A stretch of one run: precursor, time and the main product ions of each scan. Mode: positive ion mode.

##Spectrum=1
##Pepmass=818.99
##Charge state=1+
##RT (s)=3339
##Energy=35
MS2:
440.01 100
441.93 88
437.98 20
345.99 19
440.96 18
534.01 15
442.96 15
348.02 14
535.94 13
443.93 13

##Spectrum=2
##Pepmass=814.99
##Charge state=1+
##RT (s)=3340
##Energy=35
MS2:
437.95 100
439.93 91
343.89 18
438.95 18
531.95 14
345.98 13
533.91 13
440.93 11
441.91 9
242.09 8

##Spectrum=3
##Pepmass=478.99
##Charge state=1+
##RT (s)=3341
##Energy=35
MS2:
437.96 100
438.93 15
455.56 9
456.58 1

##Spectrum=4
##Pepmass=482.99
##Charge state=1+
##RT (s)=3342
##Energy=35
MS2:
440.00 100
441.95 95
441.02 31
442.95 16
457.54 11
459.64 7
458.76 5
460.53 1
456.84 1

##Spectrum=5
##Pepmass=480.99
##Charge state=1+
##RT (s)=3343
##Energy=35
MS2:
439.93 100
440.93 16
438.97 13
437.97 10
457.71 8
457.00 5
458.71 2

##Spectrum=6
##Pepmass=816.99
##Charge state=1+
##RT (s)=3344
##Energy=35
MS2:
440.02 100
442.05 38
438.05 35
441.07 25
534.03 14
439.04 11
619.10 10
344.16 10
346.13 9
242.18 9

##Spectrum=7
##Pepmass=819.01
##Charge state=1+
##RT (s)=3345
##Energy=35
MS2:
440.03 100
441.92 82
438.03 20
440.97 19
346.06 16
534.00 14
442.92 13
535.95 11
347.97 10
443.91 9

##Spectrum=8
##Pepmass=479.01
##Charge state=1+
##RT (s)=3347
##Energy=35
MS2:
437.96 100
438.91 19
455.62 8
454.95 2
456.48 1

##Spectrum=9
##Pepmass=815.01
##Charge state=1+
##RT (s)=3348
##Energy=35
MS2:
439.98 100
437.98 89
439.20 22
345.99 22
441.96 20
344.07 15
534.00 14
441.04 13
242.07 9
532.05 9

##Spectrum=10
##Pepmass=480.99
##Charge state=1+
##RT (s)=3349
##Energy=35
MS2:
439.96 100
440.95 18
438.93 13
457.59 10
456.66 4
437.98 3
458.63 2

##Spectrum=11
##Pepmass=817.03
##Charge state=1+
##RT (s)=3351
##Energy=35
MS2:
439.98 100
438.14 39
441.95 20
441.03 12
346.16 12
533.95 10
344.13 7
531.99 5
242.30 5
619.08 4

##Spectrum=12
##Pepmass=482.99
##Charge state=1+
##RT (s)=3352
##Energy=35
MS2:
441.93 100
439.97 50
440.98 33
443.04 17
459.49 8
457.65 5
458.58 4
460.71 2
457.00 2

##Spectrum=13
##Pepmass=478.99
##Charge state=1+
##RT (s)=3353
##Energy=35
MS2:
437.93 100
438.91 16
455.57 10
456.62 2
454.85 2

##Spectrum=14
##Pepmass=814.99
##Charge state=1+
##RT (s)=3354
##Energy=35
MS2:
437.99 100
440.02 80
531.89 16
439.02 15
344.00 15
346.03 13
440.96 10
533.95 9
242.12 7
617.01 6

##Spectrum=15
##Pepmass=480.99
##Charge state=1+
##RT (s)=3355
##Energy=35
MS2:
440.00 100
438.04 44
439.20 18
440.99 17
457.38 11
455.47 4
458.56 1

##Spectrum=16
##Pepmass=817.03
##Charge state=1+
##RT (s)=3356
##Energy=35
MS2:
440.10 100
438.15 42
442.03 20
441.20 15
439.39 13
346.14 12
533.98 11
344.13 8
531.95 6
242.28 5

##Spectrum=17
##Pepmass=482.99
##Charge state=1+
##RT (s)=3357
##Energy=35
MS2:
441.99 100
440.98 35
443.06 17
440.01 13
459.62 10
458.68 5
460.61 2
457.40 1

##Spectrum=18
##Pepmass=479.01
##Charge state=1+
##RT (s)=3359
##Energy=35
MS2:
437.93 100
438.91 18
455.41 10
456.77 1

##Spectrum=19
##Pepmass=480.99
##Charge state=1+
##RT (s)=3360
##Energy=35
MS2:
439.93 100
441.04 17
438.90 14
457.57 7
437.96 6
456.70 4
458.23 2
455.44 1

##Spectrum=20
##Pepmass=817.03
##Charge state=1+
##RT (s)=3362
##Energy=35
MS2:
440.03 100
441.98 43
437.94 42
441.02 16
346.11 15
533.99 15
439.08 9
343.93 9
536.04 8
242.13 8

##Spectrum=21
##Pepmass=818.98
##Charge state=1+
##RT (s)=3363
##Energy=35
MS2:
439.98 100
441.97 98
441.03 30
443.92 23
438.07 20
348.02 16
345.89 15
442.95 14
536.02 14
533.99 14

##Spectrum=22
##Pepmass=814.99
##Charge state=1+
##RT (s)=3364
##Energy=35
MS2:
438.02 100
440.01 76
343.95 18
439.01 18
531.96 14
533.98 12
346.05 11
440.96 11
242.10 9
455.47 8

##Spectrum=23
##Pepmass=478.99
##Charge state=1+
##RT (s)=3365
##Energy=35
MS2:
437.91 100
438.98 16
455.61 8
454.98 3
456.73 1

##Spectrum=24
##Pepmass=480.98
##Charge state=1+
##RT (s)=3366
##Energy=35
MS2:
440.01 100
438.03 39
439.17 18
440.99 17
457.74 9
456.92 4
455.56 4

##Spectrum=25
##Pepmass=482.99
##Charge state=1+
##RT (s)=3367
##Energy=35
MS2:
440.07 100
441.98 88
441.06 26
442.98 13
457.57 9
459.52 8
458.54 3
456.94 2

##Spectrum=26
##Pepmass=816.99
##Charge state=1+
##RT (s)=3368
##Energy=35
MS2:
439.99 100
437.97 45
442.00 41
345.98 21
441.06 19
533.93 16
439.01 13
343.87 12
242.10 9
457.61 8

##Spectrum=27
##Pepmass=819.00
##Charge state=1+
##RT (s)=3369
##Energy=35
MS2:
440.02 100
441.99 94
440.98 26
348.06 22
443.05 21
346.01 19
443.99 18
438.01 17
536.05 16
439.27 14

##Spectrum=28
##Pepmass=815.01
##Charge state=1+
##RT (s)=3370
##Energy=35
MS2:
437.96 100
439.96 81
438.91 18
343.94 17
531.96 15
533.93 11
345.98 11
440.94 10
242.11 8
441.94 7

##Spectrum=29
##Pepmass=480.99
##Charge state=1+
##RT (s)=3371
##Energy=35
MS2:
440.01 100
441.00 17
439.17 17
457.42 9
438.04 7
456.47 2
455.44 1
458.71 1

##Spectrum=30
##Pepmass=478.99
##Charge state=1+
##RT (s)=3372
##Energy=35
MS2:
437.95 100
438.90 19
455.60 9
454.95 2
456.66 1

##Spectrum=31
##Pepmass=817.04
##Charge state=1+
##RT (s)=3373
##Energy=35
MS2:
439.97 100
441.97 55
437.93 40
441.03 21
346.03 17
439.16 16
533.94 12
343.99 9
347.97 8
242.18 8

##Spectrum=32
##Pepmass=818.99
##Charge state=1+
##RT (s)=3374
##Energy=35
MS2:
439.94 100
442.00 91
346.02 22
438.01 18
441.02 17
443.96 16
534.09 14
442.96 13
536.07 12
348.07 11

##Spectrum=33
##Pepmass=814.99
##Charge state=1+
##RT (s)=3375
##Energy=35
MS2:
438.00 100
440.02 93
442.05 19
439.16 18
533.91 18
346.00 15
343.99 15
531.99 14
441.00 11
242.04 9

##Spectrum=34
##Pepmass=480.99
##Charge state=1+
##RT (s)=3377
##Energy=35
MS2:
440.00 100
438.00 33
439.22 21
440.99 16
457.60 7
456.90 5
455.54 3
458.64 2

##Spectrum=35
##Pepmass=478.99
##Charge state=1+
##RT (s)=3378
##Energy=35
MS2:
438.00 100
438.99 14
455.55 8
454.87 2
456.52 1

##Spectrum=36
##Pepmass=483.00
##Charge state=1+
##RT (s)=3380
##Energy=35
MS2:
441.99 100
441.01 32
443.03 20
440.02 16
459.53 9
458.62 5
457.67 2
460.48 1
457.07 1

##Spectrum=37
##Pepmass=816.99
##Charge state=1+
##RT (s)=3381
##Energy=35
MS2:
439.97 100
437.92 49
441.96 43
440.99 16
345.97 14
438.97 13
533.98 11
348.09 10
344.03 10
242.01 7

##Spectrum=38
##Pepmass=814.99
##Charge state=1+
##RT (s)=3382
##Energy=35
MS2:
439.96 100
437.93 94
343.90 18
438.97 17
442.07 16
533.89 15
346.07 15
441.03 14
531.94 13
242.19 11

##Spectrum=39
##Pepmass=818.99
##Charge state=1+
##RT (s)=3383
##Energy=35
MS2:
440.02 100
441.95 80
438.01 21
441.02 20
346.08 18
534.11 15
442.93 14
443.92 13
535.89 13
348.00 11

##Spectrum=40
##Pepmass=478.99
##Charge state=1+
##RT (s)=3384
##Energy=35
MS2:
437.97 100
439.09 15
455.57 10
454.80 1

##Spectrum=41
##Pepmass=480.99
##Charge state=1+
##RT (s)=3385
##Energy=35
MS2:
439.94 100
440.97 16
439.05 14
457.52 7
437.96 3
456.46 2
458.57 1

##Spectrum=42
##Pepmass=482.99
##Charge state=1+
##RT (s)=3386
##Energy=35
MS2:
440.07 100
441.94 65
441.08 19
442.94 10
457.53 9
459.54 6
458.64 2
456.68 1

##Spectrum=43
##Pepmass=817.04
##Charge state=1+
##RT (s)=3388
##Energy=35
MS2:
439.95 100
437.98 42
441.95 34
533.88 16
346.01 15
440.97 15
438.98 9
343.94 8
242.15 7
457.57 6

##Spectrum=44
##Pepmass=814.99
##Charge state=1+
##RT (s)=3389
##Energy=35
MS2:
439.96 100
438.00 86
441.90 26
344.01 23
439.00 22
534.01 21
345.97 18
531.99 16
440.97 11
457.65 10

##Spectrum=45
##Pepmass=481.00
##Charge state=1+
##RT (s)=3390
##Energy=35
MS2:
439.92 100
440.93 17
438.97 12
437.98 12
457.59 10
456.65 2
455.56 2
458.71 1

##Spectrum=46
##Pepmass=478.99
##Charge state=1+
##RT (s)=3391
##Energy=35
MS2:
438.03 100
438.96 8
455.55 8
454.80 1

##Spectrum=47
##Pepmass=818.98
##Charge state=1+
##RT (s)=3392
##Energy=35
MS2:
441.96 100
439.97 80
440.97 22
444.03 21
348.02 19
533.89 17
346.04 13
438.96 13
438.02 13
343.99 13

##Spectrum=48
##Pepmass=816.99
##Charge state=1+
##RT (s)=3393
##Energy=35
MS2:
439.96 100
441.96 48
437.99 42
440.94 26
345.99 16
534.03 14
438.94 8
343.97 7
536.08 7
348.04 7

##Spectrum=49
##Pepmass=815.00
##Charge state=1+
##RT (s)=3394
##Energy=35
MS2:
440.04 100
437.94 67
442.09 23
438.98 21
441.07 19
344.01 17
534.06 15
346.06 12
242.17 11
532.02 10

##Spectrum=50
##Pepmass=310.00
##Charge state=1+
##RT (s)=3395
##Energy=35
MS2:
282.07 100
267.92 74
246.02 70
244.11 36
203.95 26
245.08 22
281.19 17
247.05 17
202.06 15
283.16 10

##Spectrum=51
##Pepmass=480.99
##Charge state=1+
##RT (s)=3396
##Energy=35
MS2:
440.01 100
438.02 60
439.23 20
440.97 17
457.59 9
455.65 4
456.82 4
454.95 2
458.54 2

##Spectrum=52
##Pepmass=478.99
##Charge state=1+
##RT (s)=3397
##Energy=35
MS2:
437.98 100
438.98 15
455.59 9
454.86 2
456.60 1

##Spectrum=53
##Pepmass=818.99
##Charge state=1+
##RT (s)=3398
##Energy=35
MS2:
442.03 100
440.12 97
441.09 20
444.12 15
533.96 15
443.24 13
438.17 12
345.95 10
536.00 7
347.87 6

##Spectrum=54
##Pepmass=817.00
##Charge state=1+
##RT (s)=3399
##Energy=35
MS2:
439.95 100
441.90 53
437.94 43
346.02 17
440.96 17
533.94 16
439.17 14
343.88 9
242.06 8
348.08 7

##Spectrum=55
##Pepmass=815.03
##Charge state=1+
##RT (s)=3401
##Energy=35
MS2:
440.01 100
438.04 88
441.96 18
346.03 18
343.98 15
533.96 14
531.92 13
439.08 12
440.99 10
242.23 7

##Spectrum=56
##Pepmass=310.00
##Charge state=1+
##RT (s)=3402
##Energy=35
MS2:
282.04 100
246.02 73
267.94 57
244.04 33
203.95 22
245.08 21
247.15 21
281.14 19
283.07 13
201.94 11

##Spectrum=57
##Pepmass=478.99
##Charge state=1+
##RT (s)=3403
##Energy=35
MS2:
437.96 100
439.01 18
455.62 9
454.80 2
456.74 1

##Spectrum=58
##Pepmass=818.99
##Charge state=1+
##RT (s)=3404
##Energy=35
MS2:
439.99 100
442.02 98
444.01 19
437.92 19
440.97 19
346.01 16
533.91 15
535.95 14
348.01 12
443.02 12

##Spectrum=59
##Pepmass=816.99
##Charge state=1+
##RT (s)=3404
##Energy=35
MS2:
440.00 100
438.00 45
441.96 30
346.05 16
441.00 16
439.23 14
534.01 13
344.02 11
242.09 8
531.93 7

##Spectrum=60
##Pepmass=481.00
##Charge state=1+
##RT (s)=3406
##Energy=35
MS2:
440.00 100
438.03 51
439.16 18
440.98 15
457.55 9
455.58 4
456.66 3
458.63 2

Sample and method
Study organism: Lotus japonicus
MS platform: LTQ-FT (Thermo Fisher Scientific)
This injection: organism: Lotus japonicus; tissue: flower; ecotype: B-129
Project: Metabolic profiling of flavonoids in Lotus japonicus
